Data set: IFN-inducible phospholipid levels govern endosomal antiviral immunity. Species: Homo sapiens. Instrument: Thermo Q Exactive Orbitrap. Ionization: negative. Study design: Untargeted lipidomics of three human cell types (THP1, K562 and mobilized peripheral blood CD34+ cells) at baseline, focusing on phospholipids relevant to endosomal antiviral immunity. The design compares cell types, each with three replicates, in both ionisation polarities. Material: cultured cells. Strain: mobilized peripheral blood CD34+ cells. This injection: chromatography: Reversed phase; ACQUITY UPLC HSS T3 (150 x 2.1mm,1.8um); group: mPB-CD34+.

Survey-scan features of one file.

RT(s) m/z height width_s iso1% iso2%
54 674.060 5.1e3 3 - -
54 275.090 3.9e3 4 - -
56 333.030 6.1e3 5 - -
56 418.030 2.0e4 3 - -
56 273.105 1.3e4 4 - -
58 268.852 3.0e4 5 - -
58 273.851 2.4e4 5 - -
59 362.052 3.4e4 5 - -
59 359.069 2.9e4 6 - -
59 613.142 2.4e4 7 - -
59 333.060 2.0e4 5 - -
59 347.041 1.9e4 4 - -
76 232.945 2.9e4 7 - -
76 300.954 2.9e4 6 - -
76 380.853 2.8e4 6 - -
76 318.878 2.7e4 6 - -
76 266.906 2.3e4 6 - -
76 450.945 2.3e4 4 - -
76 385.966 1.9e4 7 - -
77 276.942 1.9e4 6 - -
77 426.024 1.5e4 6 - -
78 160.892 2.3e4 7 - -
78 338.990 2.1e4 6 - -
78 156.894 2.1e4 8 - -
78 155.082 1.7e4 7 - -
78 264.953 1.3e4 7 - -
78 154.087 1.3e4 21 - -
78 158.893 1.3e4 6 - -
78 180.931 6.4e3 8 - -
80 217.049 3.3e4 4 - -
80 159.893 2.2e4 7 - -
80 215.129 1.7e4 5 - -
80 161.894 1.6e4 5 - -
80 164.895 1.5e4 6 - -
80 222.125 1.1e4 16 - -
80 157.098 1.1e4 7 - -
80 184.098 9.1e3 11 - -
80 183.077 8.9e3 11 - -
80 204.904 8.6e3 8 - -
80 172.098 8.3e3 27 - -
